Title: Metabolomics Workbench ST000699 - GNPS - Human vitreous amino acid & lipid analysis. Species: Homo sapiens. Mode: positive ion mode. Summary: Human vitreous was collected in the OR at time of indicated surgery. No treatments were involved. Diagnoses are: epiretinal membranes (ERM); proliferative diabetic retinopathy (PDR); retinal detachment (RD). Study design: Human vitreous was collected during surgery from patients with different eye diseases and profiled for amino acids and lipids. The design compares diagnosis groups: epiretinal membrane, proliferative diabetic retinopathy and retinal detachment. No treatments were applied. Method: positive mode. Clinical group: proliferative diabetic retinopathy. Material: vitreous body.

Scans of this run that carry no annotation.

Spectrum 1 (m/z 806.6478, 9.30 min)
STRONG [over 30%]: m/z 702.6003
MEDIUM [5 to 30%]: m/z 343.2576 422.3252 806.6376
WEAK [up to 5%]: m/z 149.0189 415.2707 695.3081 711.3443 771.4409 789.5754

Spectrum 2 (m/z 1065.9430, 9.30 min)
STRONG [over 30%]: m/z 391.2848 640.6282
MEDIUM [5 to 30%]: m/z 149.0236 279.1597 675.6651 1065.9412
WEAK [up to 5%]: m/z 261.1487 360.3525 408.3112 658.6381

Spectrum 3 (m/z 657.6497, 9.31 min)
STRONG [over 30%]: m/z 639.6271
MEDIUM [5 to 30%]: m/z 359.3437 440.3806 468.4168 496.4364 591.3813 622.4344 640.4401
WEAK [up to 5%]: m/z 328.0499 639.6810

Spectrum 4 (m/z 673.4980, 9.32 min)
STRONG [over 30%]: m/z 638.6171
MEDIUM [5 to 30%]: m/z 358.3358 664.6467
WEAK [up to 5%]: m/z 656.6378

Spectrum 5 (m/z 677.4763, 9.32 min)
STRONG [over 30%]: m/z 641.6332 642.6365
MEDIUM [5 to 30%]: m/z 360.3527 361.3555
WEAK [up to 5%]: m/z 362.3596 640.6261 660.6487

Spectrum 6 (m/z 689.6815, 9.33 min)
STRONG [over 30%]: m/z 689.6772
MEDIUM [5 to 30%]: m/z 682.6201
WEAK [up to 5%]: m/z 265.2064 461.3665 640.6219 640.6594 647.3068

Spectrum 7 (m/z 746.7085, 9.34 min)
STRONG [over 30%]: m/z 88.1132 640.6286 680.6192 746.7014
MEDIUM [5 to 30%]: m/z 89.1177 686.6227 686.6579
WEAK [up to 5%]: m/z 89.0708 102.1284 356.3475

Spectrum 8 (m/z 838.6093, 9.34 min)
STRONG [over 30%]: m/z 778.5840 838.6129
MEDIUM [5 to 30%]: m/z 419.2474 680.6235 761.5047 773.5472
WEAK [up to 5%]: m/z 521.2626 791.4970 791.5276 791.5552

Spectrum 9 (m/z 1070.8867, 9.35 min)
STRONG [over 30%]: m/z 413.2662 680.6193 1070.8956
WEAK [up to 5%]: m/z 301.1435 414.2764 663.4571 679.6193 680.4862

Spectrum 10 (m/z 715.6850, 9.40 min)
STRONG [over 30%]: m/z 715.6777
MEDIUM [5 to 30%]: m/z 59.0624 445.2042 463.2155
WEAK [up to 5%]: m/z 200.2313 324.3288 325.3323 600.5089 633.4974 697.6959

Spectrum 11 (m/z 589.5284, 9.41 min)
STRONG [over 30%]: m/z 59.0628 589.5342
MEDIUM [5 to 30%]: m/z 88.1160 428.3043 529.0957
WEAK [up to 5%]: m/z 89.1157 181.1153 199.1251 529.1525 529.1752

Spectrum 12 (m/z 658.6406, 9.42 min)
STRONG [over 30%]: m/z 369.3535 593.3704 623.4366 640.6291 641.4287 658.6307
MEDIUM [5 to 30%]: m/z 310.0458 311.0468 440.3794 598.3746

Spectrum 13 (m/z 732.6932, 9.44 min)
STRONG [over 30%]: m/z 732.6991
MEDIUM [5 to 30%]: m/z 88.1127
WEAK [up to 5%]: m/z 102.1307 524.9210 547.3458 672.7452 697.6424 714.7220 715.5297 715.6863

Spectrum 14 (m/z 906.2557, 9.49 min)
STRONG [over 30%]: m/z 906.2581
MEDIUM [5 to 30%]: m/z 355.0694 429.0881
WEAK [up to 5%]: m/z 221.0844 281.0542 341.0170 415.0418 503.0998 651.1315 889.2366

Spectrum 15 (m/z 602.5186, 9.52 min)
STRONG [over 30%]: m/z 88.1135 602.5165
MEDIUM [5 to 30%]: m/z 440.3878 441.3924
WEAK [up to 5%]: m/z 102.1263 328.2638 355.2991 356.2814 440.3670 483.3552

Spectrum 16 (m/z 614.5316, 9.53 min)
STRONG [over 30%]: m/z 88.1131 579.5303 614.5283
MEDIUM [5 to 30%]: m/z 281.0157 313.2771 453.4002 563.3481 579.3718 597.3799 597.4556

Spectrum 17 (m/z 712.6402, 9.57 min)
STRONG [over 30%]: m/z 439.3773 467.4105 495.4362 712.6447
MEDIUM [5 to 30%]: m/z 411.3447 551.5026 579.5302
WEAK [up to 5%]: m/z 183.1707 523.4778 607.5605

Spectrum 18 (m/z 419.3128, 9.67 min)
STRONG [over 30%]: m/z 149.0221 384.3174
MEDIUM [5 to 30%]: m/z 155.1413 229.1780 230.1821 275.1645 358.9342 383.3044 402.3390 419.3126

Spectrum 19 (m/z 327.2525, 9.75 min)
STRONG [over 30%]: m/z 266.9884 327.2517
MEDIUM [5 to 30%]: m/z 57.0724 127.1108 215.0218 224.9786 251.0461
WEAK [up to 5%]: m/z 67.0572 152.0621 153.0690

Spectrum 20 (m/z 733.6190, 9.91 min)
STRONG [over 30%]: m/z 733.6273
MEDIUM [5 to 30%]: m/z 59.0627 579.5201 673.2834 698.6944 716.7269
WEAK [up to 5%]: m/z 88.1158 579.5524 629.2086 673.3834

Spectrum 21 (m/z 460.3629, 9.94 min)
STRONG [over 30%]: m/z 271.1899 299.2218 327.2515 355.2824 460.3638
MEDIUM [5 to 30%]: m/z 57.0738 127.1105 299.1873 425.3654
WEAK [up to 5%]: m/z 443.3564

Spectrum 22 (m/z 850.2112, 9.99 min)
STRONG [over 30%]: m/z 850.2086
MEDIUM [5 to 30%]: m/z 545.7487 546.7585 547.7554 547.7762 609.8607 610.8678 612.8957
WEAK [up to 5%]: m/z 548.7914 611.8565

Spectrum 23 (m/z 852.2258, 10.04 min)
STRONG [over 30%]: m/z 852.2283
MEDIUM [5 to 30%]: m/z 547.7644 548.7718 549.7756 611.8752 612.8800 800.6290 816.6638 818.6409 834.6815

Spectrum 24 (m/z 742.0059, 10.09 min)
STRONG [over 30%]: m/z 742.0069
MEDIUM [5 to 30%]: m/z 577.8509 659.9285
WEAK [up to 5%]: m/z 576.8403 739.6064

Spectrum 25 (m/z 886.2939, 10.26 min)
STRONG [over 30%]: m/z 581.8353 886.2944
MEDIUM [5 to 30%]: m/z 613.8912
WEAK [up to 5%]: m/z 580.8285 582.8387 612.8858 614.8945 883.4425

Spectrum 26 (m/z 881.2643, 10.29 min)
STRONG [over 30%]: m/z 881.2635
MEDIUM [5 to 30%]: m/z 576.7981 577.8073 578.8153 579.8252 580.8320 608.8566 609.8664 610.8783
WEAK [up to 5%]: m/z 613.9041

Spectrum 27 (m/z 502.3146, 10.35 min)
STRONG [over 30%]: m/z 88.1131 327.2534 341.2318 341.2668 502.3163
MEDIUM [5 to 30%]: m/z 127.1103 313.2326 355.2831 467.4075 485.3485

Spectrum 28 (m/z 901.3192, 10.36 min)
STRONG [over 30%]: m/z 596.8560 901.3179
MEDIUM [5 to 30%]: m/z 597.8621 612.8835 613.8888
WEAK [up to 5%]: m/z 595.8463 598.8682 611.8802 614.8920 898.4232

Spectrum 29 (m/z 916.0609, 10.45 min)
STRONG [over 30%]: m/z 611.8792 612.8862 613.8909
MEDIUM [5 to 30%]: m/z 610.8723
WEAK [up to 5%]: m/z 609.8690 614.8918 913.3882

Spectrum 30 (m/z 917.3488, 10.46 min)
STRONG [over 30%]: m/z 611.8798 612.8843 613.8911 917.3433
MEDIUM [5 to 30%]: m/z 610.9053 614.8984 914.3943
WEAK [up to 5%]: m/z 615.8984

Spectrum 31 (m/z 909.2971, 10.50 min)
STRONG [over 30%]: m/z 909.2961
MEDIUM [5 to 30%]: m/z 604.8350 605.8382 606.8484 607.8540 608.8582 609.8671 610.8702
WEAK [up to 5%]: m/z 611.8783 612.8805

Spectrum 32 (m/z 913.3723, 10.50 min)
STRONG [over 30%]: m/z 608.8608 609.8668 610.8735 611.8800 612.8862
MEDIUM [5 to 30%]: m/z 607.8540 613.8882
WEAK [up to 5%]: m/z 614.8909 910.3745

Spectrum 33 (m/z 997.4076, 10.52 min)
STRONG [over 30%]: m/z 997.4146
MEDIUM [5 to 30%]: m/z 100.1146 102.1278 611.9048
WEAK [up to 5%]: m/z 103.0949 307.2296 611.8674 612.8791 915.2601 924.3224

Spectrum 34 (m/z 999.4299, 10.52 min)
STRONG [over 30%]: m/z 999.4235
MEDIUM [5 to 30%]: m/z 102.1271 613.8935 917.2760
WEAK [up to 5%]: m/z 100.1143 541.3534 614.9022 669.8387 792.3759 914.2643

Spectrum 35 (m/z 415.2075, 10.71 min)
STRONG [over 30%]: m/z 88.1151 119.0873 415.2080
MEDIUM [5 to 30%]: m/z 102.1273 102.1321 303.1618 353.0470 354.8472 354.9343 398.3133

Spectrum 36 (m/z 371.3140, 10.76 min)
STRONG [over 30%]: m/z 59.0619 88.1132 104.9911 129.0537 166.9548 224.9794 259.1906 268.9791 288.9443 371.3123

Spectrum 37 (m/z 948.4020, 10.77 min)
STRONG [over 30%]: m/z 643.9336 948.3995
MEDIUM [5 to 30%]: m/z 611.8735 612.8836 613.8954 644.9360 645.9482
WEAK [up to 5%]: m/z 644.9709 645.9620 886.3302

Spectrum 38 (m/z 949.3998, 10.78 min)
STRONG [over 30%]: m/z 644.9402 949.4033
MEDIUM [5 to 30%]: m/z 612.8869 645.9431
WEAK [up to 5%]: m/z 611.8785 612.8575 613.8606 613.8850 614.8934 645.9810

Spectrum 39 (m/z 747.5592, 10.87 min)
STRONG [over 30%]: m/z 747.5598
MEDIUM [5 to 30%]: m/z 319.1933 337.2052 369.3514 379.2154
WEAK [up to 5%]: m/z 161.1347 243.2118 257.2325 287.2736 397.2061

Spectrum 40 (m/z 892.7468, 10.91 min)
STRONG [over 30%]: m/z 827.6586 845.6685 857.7056 875.7208 892.7488
MEDIUM [5 to 30%]: m/z 323.0973 575.3816 593.3900 815.6180 845.7019

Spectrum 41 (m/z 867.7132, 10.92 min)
STRONG [over 30%]: m/z 579.5333 580.5370
WEAK [up to 5%]: m/z 253.2529 254.2557 327.2893 577.6727 578.6748 582.1123 865.0299

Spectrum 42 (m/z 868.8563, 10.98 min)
STRONG [over 30%]: m/z 579.5337 580.5370 581.5399
WEAK [up to 5%]: m/z 253.2520 866.0320

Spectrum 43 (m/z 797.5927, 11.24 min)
STRONG [over 30%]: m/z 369.3528 737.5787 797.5998
MEDIUM [5 to 30%]: m/z 309.2110 369.2324 551.4984 748.4800 755.5536 755.5901 755.6121

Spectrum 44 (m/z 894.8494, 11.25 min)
STRONG [over 30%]: m/z 607.5610 894.8448
MEDIUM [5 to 30%]: m/z 577.3835 579.5284 829.6648 847.6636 859.7059
WEAK [up to 5%]: m/z 576.3759 877.7140 877.7464

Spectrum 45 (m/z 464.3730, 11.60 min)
STRONG [over 30%]: m/z 74.0977 447.1164 464.3692
MEDIUM [5 to 30%]: m/z 88.1134 149.0240 171.1427 343.0125 429.0863 431.0904 447.3351

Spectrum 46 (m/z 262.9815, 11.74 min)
STRONG [over 30%]: m/z 104.9935 262.9793
MEDIUM [5 to 30%]: m/z 82.9984 102.9659 142.9739 143.0210 143.0556 159.0297 162.0050 180.9743

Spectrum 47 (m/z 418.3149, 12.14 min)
STRONG [over 30%]: m/z 229.1797 383.3158
MEDIUM [5 to 30%]: m/z 155.1426 201.1480 229.1426 257.1753 257.2106 401.3298 418.3145
WEAK [up to 5%]: m/z 88.1118

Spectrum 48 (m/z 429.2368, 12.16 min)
STRONG [over 30%]: m/z 429.2418
MEDIUM [5 to 30%]: m/z 309.1778 326.9181 343.0038 346.9897 367.9870 368.8638 368.9364 368.9779 369.0386

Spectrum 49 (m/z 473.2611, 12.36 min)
STRONG [over 30%]: m/z 59.0628 413.2628 473.2642
MEDIUM [5 to 30%]: m/z 369.0185 413.3014 415.2704
WEAK [up to 5%]: m/z 412.8820 414.2646 429.0414 454.9284

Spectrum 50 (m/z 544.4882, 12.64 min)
STRONG [over 30%]: m/z 355.2845 383.3156
MEDIUM [5 to 30%]: m/z 155.1428 327.2530
WEAK [up to 5%]: m/z 57.0725 127.1115

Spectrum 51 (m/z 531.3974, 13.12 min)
STRONG [over 30%]: m/z 327.2529 328.2556 342.2680 355.2871 356.2858 370.2645 370.3016 471.2627
MEDIUM [5 to 30%]: m/z 88.1132 369.3010

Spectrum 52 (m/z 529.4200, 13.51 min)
STRONG [over 30%]: m/z 59.0628 529.4196
MEDIUM [5 to 30%]: m/z 102.1275 139.1221 413.2546 469.2112
WEAK [up to 5%]: m/z 103.1294 408.9997 425.0118 469.0119

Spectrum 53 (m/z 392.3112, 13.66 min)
STRONG [over 30%]: m/z 149.0231 150.0264
MEDIUM [5 to 30%]: m/z 167.0335 168.0368 280.1620
WEAK [up to 5%]: m/z 57.0723 71.0871 113.1326 271.9398 279.1589

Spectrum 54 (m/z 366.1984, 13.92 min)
STRONG [over 30%]: m/z 88.1130 279.0931
MEDIUM [5 to 30%]: m/z 201.0439 220.9720 263.0186 366.1986
WEAK [up to 5%]: m/z 261.9967 264.9842 325.1405 331.2613

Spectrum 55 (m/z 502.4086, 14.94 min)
STRONG [over 30%]: m/z 88.1127 327.2519 341.2327 341.2646 355.2841 467.4054
MEDIUM [5 to 30%]: m/z 127.1112 313.2338 313.2723 485.3409

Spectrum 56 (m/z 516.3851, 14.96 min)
STRONG [over 30%]: m/z 327.2525 355.2841
MEDIUM [5 to 30%]: m/z 127.1118
WEAK [up to 5%]: m/z 57.0724 155.1425 383.3156

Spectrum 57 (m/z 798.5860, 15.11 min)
STRONG [over 30%]: m/z 391.2841
MEDIUM [5 to 30%]: m/z 149.0230 167.0332 279.1601 798.5870
WEAK [up to 5%]: m/z 113.1321 261.1483 408.3153 738.4199

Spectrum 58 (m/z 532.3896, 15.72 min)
STRONG [over 30%]: m/z 143.0160 329.2147 515.4120
MEDIUM [5 to 30%]: m/z 327.2525 371.2427 532.3833
WEAK [up to 5%]: m/z 115.0217 161.0272 355.2865 497.3487

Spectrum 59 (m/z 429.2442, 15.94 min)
STRONG [over 30%]: m/z 429.2404
MEDIUM [5 to 30%]: m/z 324.9942 368.9568 383.3275
WEAK [up to 5%]: m/z 88.1132 102.1290 128.9516 368.9175 385.0132 387.0291

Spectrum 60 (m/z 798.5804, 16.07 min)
STRONG [over 30%]: m/z 391.2833
MEDIUM [5 to 30%]: m/z 149.0226 167.0326 279.1577 798.5819
WEAK [up to 5%]: m/z 113.1330 261.1487 408.3098 738.4288
